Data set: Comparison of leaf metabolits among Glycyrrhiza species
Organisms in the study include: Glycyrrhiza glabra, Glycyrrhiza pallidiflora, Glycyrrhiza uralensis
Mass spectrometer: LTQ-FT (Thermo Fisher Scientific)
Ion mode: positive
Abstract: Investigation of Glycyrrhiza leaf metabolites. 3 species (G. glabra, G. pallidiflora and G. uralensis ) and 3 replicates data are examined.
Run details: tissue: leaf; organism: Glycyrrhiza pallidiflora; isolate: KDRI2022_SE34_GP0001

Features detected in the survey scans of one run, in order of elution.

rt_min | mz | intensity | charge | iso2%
37.97 | 550.228 | 2.5e4 | - | -
38.00 | 606.349 | 6.4e4 | 1 | -
38.00 | 582.219 | 2.7e4 | - | -
38.00 | 811.403 | 2.6e4 | - | -
38.00 | 589.299 | 2.1e4 | - | -
38.00 | 611.280 | 1.9e4 | - | -
38.03 | 539.098 | 2.7e4 | - | -
38.03 | 387.108 | 2.6e4 | - | -
38.03 | 589.313 | 2.4e4 | - | -
38.03 | 556.124 | 2.4e4 | - | -
38.07 | 663.375 | 3.2e4 | 1 | -
38.07 | 925.518 | 3.1e4 | - | -
38.07 | 609.349 | 2.5e4 | - | -
38.07 | 965.511 | 2.2e4 | - | -
38.07 | 271.188 | 1.9e4 | - | -
38.14 | 1085.477 | 8.0e4 | 1 | 19
38.14 | 1107.537 | 6.5e4 | 1 | -
38.14 | 543.259 | 2.6e4 | - | -
38.14 | 380.022 | 2.1e4 | - | -
38.14 | 542.757 | 2.0e4 | - | -
38.19 | 924.387 | 6.4e4 | - | -
38.19 | 929.343 | 3.6e4 | 1 | -
38.19 | 303.084 | 3.5e4 | - | -
38.22 | 533.110 | 4.1e4 | - | -
38.22 | 533.122 | 4.0e4 | - | -
38.22 | 555.111 | 3.8e4 | - | -
38.22 | 469.354 | 3.0e4 | - | -
38.22 | 588.338 | 1.9e4 | 1 | -
38.26 | 308.001 | 7.8e4 | - | -
38.26 | 380.032 | 6.4e4 | - | -
38.26 | 811.449 | 4.8e4 | 1 | -
38.26 | 478.228 | 3.0e4 | - | -
38.26 | 708.381 | 2.1e4 | - | -
38.29 | 412.710 | 9.4e4 | 2 | -
38.29 | 847.392 | 9.0e4 | 1 | -
38.29 | 847.363 | 7.9e4 | 1 | 18
38.29 | 412.714 | 5.7e4 | 2 | -
38.29 | 275.137 | 5.3e4 | - | -
38.29 | 412.694 | 5.1e4 | - | -
38.29 | 412.697 | 3.5e4 | - | -
38.29 | 1101.697 | 3.0e4 | - | -
38.29 | 412.720 | 3.0e4 | - | -
38.29 | 713.336 | 2.8e4 | - | -
38.29 | 423.692 | 2.5e4 | - | -
38.29 | 828.420 | 2.2e4 | - | -
38.29 | 423.705 | 2.2e4 | - | -
38.29 | 469.332 | 2.2e4 | - | -
38.29 | 483.184 | 1.9e4 | - | -
38.32 | 452.704 | 5.7e4 | 2 | -
38.32 | 1088.573 | 3.6e4 | - | -
38.35 | 941.416 | 4.0e4 | - | -
38.35 | 1055.543 | 2.6e4 | 1 | -
38.35 | 311.995 | 2.0e4 | - | -
38.38 | 675.359 | 7.3e4 | 1 | -
38.38 | 1171.554 | 6.6e4 | 1 | -
38.38 | 710.397 | 6.5e4 | - | -
38.38 | 715.352 | 6.0e4 | 1 | -
38.38 | 589.322 | 3.2e4 | - | -
38.38 | 504.281 | 2.6e4 | - | -
38.38 | 509.236 | 1.9e4 | - | -
38.41 | 357.170 | 8.9e4 | 1 | -
38.41 | 923.362 | 4.9e4 | 1 | -
38.41 | 315.080 | 4.8e4 | - | -
38.41 | 972.518 | 2.7e4 | - | -
38.41 | 540.613 | 1.9e4 | - | -
38.44 | 855.285 | 4.4e4 | 1 | -
38.44 | 973.440 | 3.9e4 | 1 | -
38.44 | 995.484 | 2.7e4 | 1 | -
38.44 | 339.159 | 2.6e4 | - | -
38.44 | 971.424 | 2.1e4 | - | -
38.47 | 563.140 | 7.2e4 | 1 | -
38.47 | 1054.465 | 3.1e4 | 1 | -
38.47 | 541.185 | 2.3e4 | 1 | -
38.47 | 1051.383 | 1.9e4 | - | -
38.49 | 1065.289 | 6.4e4 | 1 | -
38.49 | 309.998 | 5.1e4 | - | -
38.49 | 1087.271 | 3.4e4 | - | -
38.49 | 266.559 | 3.3e4 | - | -
38.49 | 536.230 | 3.1e4 | 1 | -
38.49 | 266.583 | 2.9e4 | - | -
38.49 | 357.161 | 2.7e4 | - | -
38.52 | 1082.279 | 8.4e4 | 1 | -
38.52 | 1068.372 | 6.6e4 | 1 | -
38.52 | 266.565 | 5.5e4 | - | -
38.52 | 1065.255 | 5.2e4 | 1 | -
38.52 | 550.136 | 4.1e4 | - | -
38.52 | 1059.422 | 3.5e4 | 1 | -
38.52 | 1059.502 | 3.3e4 | 1 | -
38.52 | 1141.403 | 3.3e4 | 1 | -
38.52 | 1087.236 | 3.3e4 | - | -
38.52 | 550.148 | 2.9e4 | - | -
38.52 | 266.567 | 2.8e4 | - | -
38.52 | 1073.329 | 2.5e4 | - | -
38.54 | 420.222 | 5.4e4 | - | -
38.54 | 425.176 | 2.5e4 | - | -
38.56 | 380.032 | 6.5e4 | - | -
38.59 | 685.248 | 7.3e4 | 1 | -
38.59 | 663.265 | 3.5e4 | - | -
38.59 | 680.281 | 3.2e4 | - | -
38.59 | 486.231 | 2.7e4 | - | -
38.59 | 827.368 | 2.4e4 | - | -
38.59 | 938.440 | 2.3e4 | 1 | -
38.59 | 939.496 | 2.3e4 | - | -
38.59 | 425.166 | 2.3e4 | - | -
38.61 | 420.211 | 4.7e4 | - | -
38.61 | 680.262 | 3.6e4 | 1 | -
38.61 | 685.217 | 1.9e4 | - | -
38.66 | 1069.559 | 6.2e4 | 1 | -
38.70 | 569.294 | 5.3e4 | - | -
38.70 | 564.338 | 3.2e4 | - | -
38.70 | 529.301 | 1.8e4 | - | -
38.70 | 593.354 | 1.8e4 | - | -
38.73 | 795.376 | 4.5e4 | - | -
38.73 | 795.403 | 3.8e4 | 1 | -
38.73 | 817.400 | 2.7e4 | - | -
38.76 | 1067.544 | 9.4e4 | 1 | 10
38.76 | 1085.477 | 4.7e4 | 1 | -
38.76 | 1107.537 | 4.3e4 | 1 | -
38.76 | 582.767 | 2.6e4 | - | -
38.76 | 812.443 | 2.2e4 | - | -
38.81 | 622.224 | 8.3e4 | 1 | -
38.81 | 691.355 | 8.0e4 | - | -
38.81 | 380.032 | 7.8e4 | - | -
38.81 | 357.170 | 6.1e4 | - | -
38.81 | 1087.492 | 4.4e4 | 1 | -
38.81 | 1109.553 | 4.1e4 | 1 | -
38.81 | 627.179 | 3.8e4 | - | -
38.81 | 726.357 | 3.6e4 | - | -
38.81 | 673.344 | 3.6e4 | - | -
38.81 | 605.199 | 3.3e4 | 1 | -
38.81 | 713.336 | 3.2e4 | - | -
38.81 | 925.517 | 2.8e4 | - | -
38.81 | 943.528 | 2.7e4 | 1 | -
38.81 | 731.311 | 2.5e4 | - | -
38.81 | 339.159 | 2.1e4 | - | -
38.81 | 708.381 | 2.0e4 | - | -
38.85 | 1083.539 | 4.5e4 | 1 | 59
38.85 | 892.564 | 3.8e4 | 1 | -
38.85 | 1031.544 | 3.3e4 | 1 | -
38.85 | 590.296 | 2.8e4 | 1 | -
38.85 | 583.775 | 2.0e4 | 2 | -
38.89 | 897.520 | 4.6e4 | 1 | -
38.89 | 875.538 | 3.5e4 | 1 | -
38.92 | 1029.528 | 3.8e4 | - | -
38.92 | 611.288 | 2.3e4 | - | -
38.96 | 380.032 | 7.3e4 | 1 | -
39.04 | 849.377 | 3.7e4 | - | -
39.04 | 849.408 | 3.4e4 | - | -
39.04 | 540.947 | 2.4e4 | - | -
39.04 | 236.184 | 2.3e4 | - | -
39.04 | 413.722 | 2.3e4 | - | -
39.04 | 413.718 | 2.2e4 | - | -
39.04 | 414.211 | 2.2e4 | - | -
39.08 | 380.032 | 7.0e4 | 1 | -
39.12 | 539.153 | 4.3e4 | - | -
39.12 | 517.153 | 4.0e4 | - | -
39.12 | 825.428 | 3.8e4 | - | -
39.12 | 826.459 | 2.1e4 | - | -
39.15 | 941.512 | 9.2e4 | 1 | 9
39.15 | 943.491 | 5.6e4 | 1 | -
39.15 | 585.288 | 5.4e4 | - | -
39.15 | 580.333 | 4.6e4 | 1 | -
39.19 | 552.208 | 5.2e4 | 1 | -
39.19 | 535.182 | 4.0e4 | - | -
39.19 | 474.249 | 3.7e4 | - | -
39.19 | 541.205 | 1.9e4 | - | -
39.21 | 557.163 | 2.9e4 | - | -
39.21 | 363.159 | 2.8e4 | - | -
39.21 | 479.204 | 2.5e4 | - | -
39.21 | 1055.544 | 2.2e4 | - | -
39.24 | 809.433 | 2.0e4 | - | -
39.27 | 309.999 | 4.1e4 | - | -
39.30 | 469.354 | 4.4e4 | - | -
39.30 | 379.039 | 3.3e4 | - | -
39.32 | 271.091 | 4.6e4 | - | -
39.34 | 271.094 | 2.5e4 | - | -
39.34 | 913.515 | 2.4e4 | 1 | -
39.34 | 1067.544 | 2.4e4 | 1 | -
39.34 | 311.995 | 2.2e4 | - | -
39.34 | 908.559 | 2.1e4 | - | -
39.36 | 390.189 | 3.0e4 | - | -
39.36 | 297.112 | 2.3e4 | - | -
39.39 | 309.998 | 5.9e4 | - | -
39.39 | 590.354 | 4.1e4 | - | -
39.39 | 622.250 | 3.5e4 | 1 | -
39.39 | 595.309 | 3.0e4 | - | -
39.39 | 379.039 | 3.0e4 | - | -
39.39 | 591.357 | 2.6e4 | - | -
39.41 | 390.191 | 8.0e4 | - | -
39.41 | 380.032 | 7.3e4 | - | -
39.41 | 627.205 | 2.5e4 | - | -
39.41 | 480.359 | 2.3e4 | - | -
39.41 | 311.995 | 2.0e4 | - | -
39.41 | 390.181 | 1.9e4 | - | -
39.41 | 373.161 | 1.9e4 | - | -
39.43 | 297.112 | 4.5e4 | - | -
39.43 | 395.136 | 3.5e4 | - | -
39.43 | 395.143 | 2.7e4 | - | -
39.43 | 373.155 | 2.5e4 | - | -
39.43 | 502.341 | 2.0e4 | - | -
